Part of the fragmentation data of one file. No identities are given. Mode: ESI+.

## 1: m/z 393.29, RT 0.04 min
strong (>30%): 252.043 295.172 377.177
medium (5-30%): 175.021 230.156 238.050 239.055 253.090 378.277 379.231

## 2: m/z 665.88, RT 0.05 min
strong (>30%): 523.180 605.243 619.291 647.228
medium (5-30%): 524.153 538.127 550.278 590.202 606.316 648.281

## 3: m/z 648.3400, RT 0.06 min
strong (>30%): 465.171 480.253
medium (5-30%): 338.171 423.240 437.321 466.310 481.284 505.243 603.267 629.334

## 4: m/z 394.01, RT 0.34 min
strong (>30%): 175.037 238.094 239.071 252.051 253.117 295.171 377.213 378.236 379.232
medium (5-30%): 296.183

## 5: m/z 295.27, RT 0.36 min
strong (>30%): 135.008 161.139 252.106 253.069
medium (5-30%): 119.997 134.122 148.111 162.129 278.177 279.237

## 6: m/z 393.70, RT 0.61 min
strong (>30%): 238.109 252.075 295.163 377.232 379.234
medium (5-30%): 175.044 230.218 239.061 253.127 378.277

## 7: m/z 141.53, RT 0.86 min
strong (>30%): 74.032 75.027 96.012 96.999 114.982
medium (5-30%): 98.074 113.047 122.964 124.031
weak (<5%): 85.048

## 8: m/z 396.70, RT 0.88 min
strong (>30%): 380.260
medium (5-30%): 238.068 239.119 240.068 253.113 254.124 363.263 378.286 379.251 381.215

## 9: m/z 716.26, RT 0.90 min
strong (>30%): 319.189 397.227 401.213 515.404 597.352
medium (5-30%): 320.208 398.253 516.392 519.358 598.440

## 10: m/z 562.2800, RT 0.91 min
strong (>30%): 201.071 243.071 319.210 361.258 443.221
medium (5-30%): 244.132 320.220 362.256 401.209 444.208

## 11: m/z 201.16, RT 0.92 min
strong (>30%): 83.984 154.097 165.066 183.051
medium (5-30%): 100.003 121.932 137.177 138.163 165.981 184.101

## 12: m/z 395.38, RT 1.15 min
strong (>30%): 379.235
medium (5-30%): 161.013 238.111 239.117 252.100 253.131 362.314 377.314 378.305 380.250

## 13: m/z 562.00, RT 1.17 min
strong (>30%): 201.062 243.112 319.180 361.259 443.237
medium (5-30%): 244.088 320.226 362.234 401.238 444.198

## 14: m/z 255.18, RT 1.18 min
strong (>30%): 194.106 195.100 237.085
medium (5-30%): 196.128 212.167 220.101 238.086
weak (<5%): 122.972 236.177 239.129

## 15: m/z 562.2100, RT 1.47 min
strong (>30%): 201.135 243.090 319.185 361.212 443.213
medium (5-30%): 244.095 320.203 362.146 401.193 444.335

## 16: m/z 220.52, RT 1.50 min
strong (>30%): 116.972 176.010
medium (5-30%): 133.088 161.039 177.039 203.139
weak (<5%): 159.098 201.085 202.166 204.116

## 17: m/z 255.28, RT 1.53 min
strong (>30%): 194.083 195.055 237.103
medium (5-30%): 122.970 196.097 212.091 220.201 238.067
weak (<5%): 197.089 239.150

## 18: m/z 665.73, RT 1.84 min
strong (>30%): 523.178 590.339 605.309 606.298 619.307 647.271
medium (5-30%): 493.182 524.148 538.277 648.277

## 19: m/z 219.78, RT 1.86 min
strong (>30%): 117.047 176.117
medium (5-30%): 132.995 159.033 161.008 177.106 201.113 202.049 202.932
weak (<5%): 149.103

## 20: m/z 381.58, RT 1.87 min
strong (>30%): 246.147 362.106 363.057 364.167
medium (5-30%): 191.028 195.123 283.124 336.129 349.340 365.333

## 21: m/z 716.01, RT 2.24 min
strong (>30%): 319.225 397.267 401.234 515.420 597.357
medium (5-30%): 320.245 398.258 402.227 516.402 598.458

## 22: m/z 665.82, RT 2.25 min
strong (>30%): 523.162 605.215 619.259 647.234
medium (5-30%): 493.323 538.196 567.334 590.292 606.265 648.235

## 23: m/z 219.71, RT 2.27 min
strong (>30%): 116.963 133.074 176.052
medium (5-30%): 119.110 159.012 161.059 177.142 201.140 202.096 202.943

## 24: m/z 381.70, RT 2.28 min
strong (>30%): 246.052 364.030
medium (5-30%): 140.150 235.159 266.226 336.077 348.397 362.137 362.986 365.002

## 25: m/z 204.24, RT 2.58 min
strong (>30%): 74.103 143.087 185.000
medium (5-30%): 113.079 144.090 175.096 177.189 186.085 187.138 188.142

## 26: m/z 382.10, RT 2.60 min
strong (>30%): 364.198
medium (5-30%): 140.051 191.116 235.111 246.119 285.184 346.168 363.188 365.123 366.069

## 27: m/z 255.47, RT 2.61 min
strong (>30%): 194.084 195.087 237.083
medium (5-30%): 122.993 196.046 212.083 220.182 238.134
weak (<5%): 236.121 239.136

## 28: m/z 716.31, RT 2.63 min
strong (>30%): 319.136 397.241 401.246 515.359 597.361
medium (5-30%): 320.245 398.270 516.406 519.385 598.351

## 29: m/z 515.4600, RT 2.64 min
strong (>30%): 201.152 315.277 397.217
medium (5-30%): 398.287
weak (<5%): 183.183 298.317 313.215 314.289 318.876 497.328

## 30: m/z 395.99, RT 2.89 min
strong (>30%): 238.187 379.321
medium (5-30%): 161.090 239.160 252.189 253.184 362.328 377.340 378.390 380.264

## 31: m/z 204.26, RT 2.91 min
strong (>30%): 73.972 142.888 185.088 186.077 187.157
medium (5-30%): 113.006 144.169 161.041 175.113 188.163

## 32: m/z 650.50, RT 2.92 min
strong (>30%): 507.267 589.313 603.310 631.291 632.300
medium (5-30%): 325.183 477.197 489.331 508.279 574.329

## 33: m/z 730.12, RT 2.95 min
strong (>30%): 319.222 401.241 411.255 529.422 611.372
medium (5-30%): 412.380 519.339 530.553 612.378 711.425

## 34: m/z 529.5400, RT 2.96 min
strong (>30%): 329.211 411.338
medium (5-30%): 201.154 328.328 410.394
weak (<5%): 165.138 319.133

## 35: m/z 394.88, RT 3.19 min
strong (>30%): 238.041 252.080 378.313 379.269
medium (5-30%): 175.036 239.085 253.098 296.143 362.302 380.235

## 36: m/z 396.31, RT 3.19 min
strong (>30%): 380.346
medium (5-30%): 238.151 239.132 240.117 252.167 253.097 363.297 378.348 379.370 381.259

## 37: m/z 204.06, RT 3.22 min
strong (>30%): 113.008 143.114 184.961 186.118
medium (5-30%): 144.078 158.172 162.070 174.953 187.110 188.240

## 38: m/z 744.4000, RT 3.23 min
strong (>30%): 319.141 401.215 425.289 543.384 625.351
medium (5-30%): 426.292 519.368 544.547 626.446 725.503

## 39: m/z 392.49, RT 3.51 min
strong (>30%): 252.084 295.147 377.233
medium (5-30%): 175.052 230.159 238.117 239.063 253.073 360.234 378.256

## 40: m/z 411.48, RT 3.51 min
strong (>30%): 378.288 395.254
medium (5-30%): 240.071 255.091 379.312 382.288 392.314 393.229 396.273
weak (<5%): 394.243

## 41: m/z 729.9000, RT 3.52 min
strong (>30%): 319.229 401.186 411.245 529.414 611.359
medium (5-30%): 320.354 412.244 519.318 530.536 612.381

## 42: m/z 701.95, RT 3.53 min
strong (>30%): 319.245 383.248 401.211 501.413 583.336
medium (5-30%): 201.122 320.208 384.242 502.507 584.300

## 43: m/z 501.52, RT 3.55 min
strong (>30%): 201.190 301.241 383.257
medium (5-30%): 165.137 202.145 302.360 382.292 384.295
weak (<5%): 183.187 381.369

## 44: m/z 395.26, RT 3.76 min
strong (>30%): 379.303
medium (5-30%): 161.051 238.107 239.114 252.125 253.144 362.318 377.323 380.240
weak (<5%): 175.087

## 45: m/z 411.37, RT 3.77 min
strong (>30%): 378.300 395.306
medium (5-30%): 240.081 255.107 379.314 382.308 392.273 393.328 394.365 396.258

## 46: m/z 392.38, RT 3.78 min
strong (>30%): 252.076 295.127 377.209 378.196
medium (5-30%): 175.042 230.172 238.082 239.096 253.120 360.256

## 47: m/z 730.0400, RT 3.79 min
strong (>30%): 319.185 401.332 410.358 411.235 529.385 610.446 611.384
medium (5-30%): 386.302 409.294 528.472

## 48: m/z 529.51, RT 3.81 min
strong (>30%): 328.277 329.314 410.406 411.324
medium (5-30%): 201.142 319.273 412.408
weak (<5%): 183.182

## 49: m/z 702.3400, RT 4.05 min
strong (>30%): 319.194 383.223 401.235 501.339 583.350
medium (5-30%): 201.053 320.184 384.233 502.379 584.375

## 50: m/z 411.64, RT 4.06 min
strong (>30%): 378.274 392.300 395.263
medium (5-30%): 240.028 255.081 379.281 382.225 393.291 396.277 397.294

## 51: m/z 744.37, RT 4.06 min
strong (>30%): 319.222 401.253 425.237 543.458 625.401
medium (5-30%): 320.259 402.242 426.250 544.443 626.355

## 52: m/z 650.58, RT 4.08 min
strong (>30%): 507.249 589.319 603.387 631.284 632.230
medium (5-30%): 325.118 477.202 489.231 508.270 574.297

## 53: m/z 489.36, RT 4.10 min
strong (>30%): 322.216 368.192 471.354
medium (5-30%): 369.179 395.210 396.270 429.200 432.316 470.362 472.352

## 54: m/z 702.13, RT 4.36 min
strong (>30%): 319.214 383.194 401.192 501.391 583.348
medium (5-30%): 201.114 320.273 384.263 502.459 584.336

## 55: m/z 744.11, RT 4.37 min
strong (>30%): 319.213 401.241 425.260 543.399 625.419
medium (5-30%): 320.171 426.291 519.352 544.436 626.390

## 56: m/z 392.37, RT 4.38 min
strong (>30%): 252.084 295.167 377.233
medium (5-30%): 175.037 230.148 238.065 239.085 253.041 360.249 378.233

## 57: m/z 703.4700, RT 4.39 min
strong (>30%): 319.250 383.244 401.199 501.443 583.295
medium (5-30%): 201.116 320.246 384.255 502.408 584.327

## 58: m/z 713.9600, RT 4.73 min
strong (>30%): 303.364 319.219 385.219 395.223 401.199 513.399 595.380
medium (5-30%): 396.359 514.478 596.367

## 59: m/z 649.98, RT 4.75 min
strong (>30%): 507.201 589.322 603.339 631.304 632.345
medium (5-30%): 325.043 477.210 489.218 574.346 590.287

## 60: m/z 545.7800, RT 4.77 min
strong (>30%): 227.094 303.222 319.200 345.210 361.201 385.172 427.234 527.327 528.460
medium (5-30%): 201.199

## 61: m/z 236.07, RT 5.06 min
strong (>30%): 110.042 162.066 165.953 207.118
medium (5-30%): 137.943 148.926 190.031 192.036 217.038 218.016

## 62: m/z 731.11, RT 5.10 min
strong (>30%): 319.207 401.194 411.247 529.435 611.292
medium (5-30%): 320.227 412.267 519.332 530.458 612.311

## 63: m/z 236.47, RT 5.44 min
strong (>30%): 110.005 148.935 162.071 165.983 207.083
medium (5-30%): 189.968 191.973 208.057 217.047 217.976

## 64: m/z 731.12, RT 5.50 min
strong (>30%): 319.196 401.212 411.241 529.355 611.348
medium (5-30%): 320.175 412.293 519.481 530.485 612.399

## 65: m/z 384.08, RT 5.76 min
strong (>30%): 365.167 366.179 368.352
medium (5-30%): 192.146 203.120 229.910 245.997 254.033 351.282 367.150

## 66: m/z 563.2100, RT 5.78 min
strong (>30%): 201.121 243.074 319.239 320.256 361.235 443.205 444.224
medium (5-30%): 244.099 362.251 401.183

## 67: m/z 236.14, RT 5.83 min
strong (>30%): 110.012 162.050 166.001 207.079
medium (5-30%): 137.990 148.958 190.050 192.053 208.077 217.085

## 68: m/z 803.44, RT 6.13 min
strong (>30%): 392.428 410.255 545.512 559.544 657.734 661.522 757.516 770.704 784.458 785.395

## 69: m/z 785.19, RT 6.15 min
strong (>30%): 683.462 751.698 766.543
medium (5-30%): 564.506 583.510 584.493 665.258 666.555 748.406 767.460

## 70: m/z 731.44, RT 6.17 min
strong (>30%): 319.187 320.183 401.182 411.254 412.241 529.388 530.373 611.337 612.377
medium (5-30%): 402.305

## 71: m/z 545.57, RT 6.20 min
strong (>30%): 227.067 303.302 319.157 345.287 385.153 427.219 528.396
medium (5-30%): 201.168 361.307 527.253

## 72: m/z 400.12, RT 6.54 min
strong (>30%): 250.149 381.070 382.041
medium (5-30%): 163.170 246.075 270.084 298.147 383.127 384.335
weak (<5%): 279.023

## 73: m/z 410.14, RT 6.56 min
strong (>30%): 378.267 395.243
medium (5-30%): 255.093 379.290 382.298 392.300 396.234
weak (<5%): 240.071 350.277 393.257

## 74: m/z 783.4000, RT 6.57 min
strong (>30%): 582.456 664.337 682.478 750.548 764.400 765.394
medium (5-30%): 554.410 665.531 681.622 747.633

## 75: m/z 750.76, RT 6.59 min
strong (>30%): 532.375 533.300
medium (5-30%): 530.144 679.498
weak (<5%): 476.545 707.545 735.545

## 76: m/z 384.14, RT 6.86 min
strong (>30%): 203.098 365.155 366.135 368.268
medium (5-30%): 214.144 230.024 241.131 351.336 352.228 367.141

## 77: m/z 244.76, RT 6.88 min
strong (>30%): 217.215 226.111 227.050
medium (5-30%): 120.146 147.099 156.069 181.126 185.138 202.161 228.111

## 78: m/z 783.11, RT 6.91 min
strong (>30%): 582.484 664.323 681.443 749.526 750.545 764.483 765.556
medium (5-30%): 581.414 665.418 682.462

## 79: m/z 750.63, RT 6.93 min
strong (>30%): 532.504 533.399
medium (5-30%): 530.363 531.318 531.954 692.632 734.462 735.506
weak (<5%): 678.636 718.594

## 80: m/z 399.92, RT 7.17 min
strong (>30%): 381.160 382.132
medium (5-30%): 163.125 208.032 246.071 250.185 270.081 298.216 383.221 384.393

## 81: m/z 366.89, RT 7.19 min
strong (>30%): 203.015 204.018 351.257
medium (5-30%): 225.010 238.170 239.077 252.130 334.331 348.249 349.296

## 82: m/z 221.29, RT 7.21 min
strong (>30%): 116.974 133.089 176.062 177.137
medium (5-30%): 159.092 161.048 202.138 203.067 204.091
weak (<5%): 193.114

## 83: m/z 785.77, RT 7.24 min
strong (>30%): 666.419 752.634 766.426 767.564
medium (5-30%): 584.305 667.494 683.458 684.638 753.533 768.464

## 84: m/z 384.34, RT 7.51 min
strong (>30%): 203.008 351.313 365.132 366.167 368.211
medium (5-30%): 201.139 230.034 246.144 339.283 367.154

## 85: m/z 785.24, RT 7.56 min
strong (>30%): 683.482 751.635 766.544 767.505
medium (5-30%): 564.398 583.390 666.347 752.654 765.657 768.551

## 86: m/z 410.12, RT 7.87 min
strong (>30%): 378.309 395.259
medium (5-30%): 255.109 379.281 382.258 392.268 393.263 396.286
weak (<5%): 240.092 394.263

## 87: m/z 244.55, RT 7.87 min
strong (>30%): 181.119 217.114 226.120 227.157
medium (5-30%): 119.976 185.154 201.147 209.075 225.117 228.193

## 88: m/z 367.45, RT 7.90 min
strong (>30%): 202.999 204.017 238.044 351.202
medium (5-30%): 225.142 239.141 252.186 348.204 349.211 352.348

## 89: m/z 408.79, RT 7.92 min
strong (>30%): 238.042 240.083 376.248 393.270
medium (5-30%): 239.068 252.072 377.264 390.253 391.285 394.217

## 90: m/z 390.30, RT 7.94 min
strong (>30%): 236.037 264.135 334.395 358.321 359.315 373.280 375.359 376.338
medium (5-30%): 235.105 363.191

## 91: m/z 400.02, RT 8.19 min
strong (>30%): 250.195 381.156 382.122
medium (5-30%): 190.045 245.914 257.306 270.187 298.183 382.943 384.317

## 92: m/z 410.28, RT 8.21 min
strong (>30%): 378.296 395.243
medium (5-30%): 255.087 379.257 382.292 392.297 393.292 396.255
weak (<5%): 238.026 240.038

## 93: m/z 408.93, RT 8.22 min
strong (>30%): 378.301 395.257
medium (5-30%): 238.122 240.128 255.066 376.219 379.286 382.290 392.349 393.299

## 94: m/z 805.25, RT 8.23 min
strong (>30%): 394.311 395.341 410.286 411.307
medium (5-30%): 392.378 393.365 785.685 787.602
weak (<5%): 561.574 786.327

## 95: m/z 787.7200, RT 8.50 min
strong (>30%): 545.492 565.385 755.564 768.463 769.545
medium (5-30%): 564.365 624.595 649.328 754.678 770.498

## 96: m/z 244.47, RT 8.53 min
strong (>30%): 201.072 217.023 225.147 226.139 227.184
medium (5-30%): 165.155 181.133 185.132 215.135 228.149

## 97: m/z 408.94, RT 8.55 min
strong (>30%): 376.229 378.246 393.281 395.285
medium (5-30%): 238.134 240.090 377.260 390.251 391.293 394.342

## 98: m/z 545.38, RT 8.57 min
strong (>30%): 227.184 303.358 319.278 345.324 365.138 427.287 526.342 527.162 528.485
medium (5-30%): 385.331

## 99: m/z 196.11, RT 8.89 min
strong (>30%): 167.090
medium (5-30%): 98.083 125.073 168.018
weak (<5%): 69.996 153.093 169.078

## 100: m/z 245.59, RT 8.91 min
strong (>30%): 120.163 202.112 217.148 227.029 228.088
medium (5-30%): 156.013 163.137 181.152 190.173 218.138

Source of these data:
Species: Streptomyces coelicolor
Acquired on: LTQ FT
Study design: Streptomyces coelicolor colonies on agar were analysed by nanoDESI-MS to test the effect of an actinobacterial signaling metabolite (HYM) compared with untreated controls. Colonies were sampled over several days in polar and non-polar modes.
Preparation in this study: nanoDESI-MS directly from colonies on agar; polar and non-polar extraction solvents; LTQ FT instrument.
Run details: treatment: HYM signaling metabolite; material: colony on agar; time: day 6; method: nanoDESI-MS non-polar
Dataset: Streptomyces coelicolor vs. bacterial signaling molecules
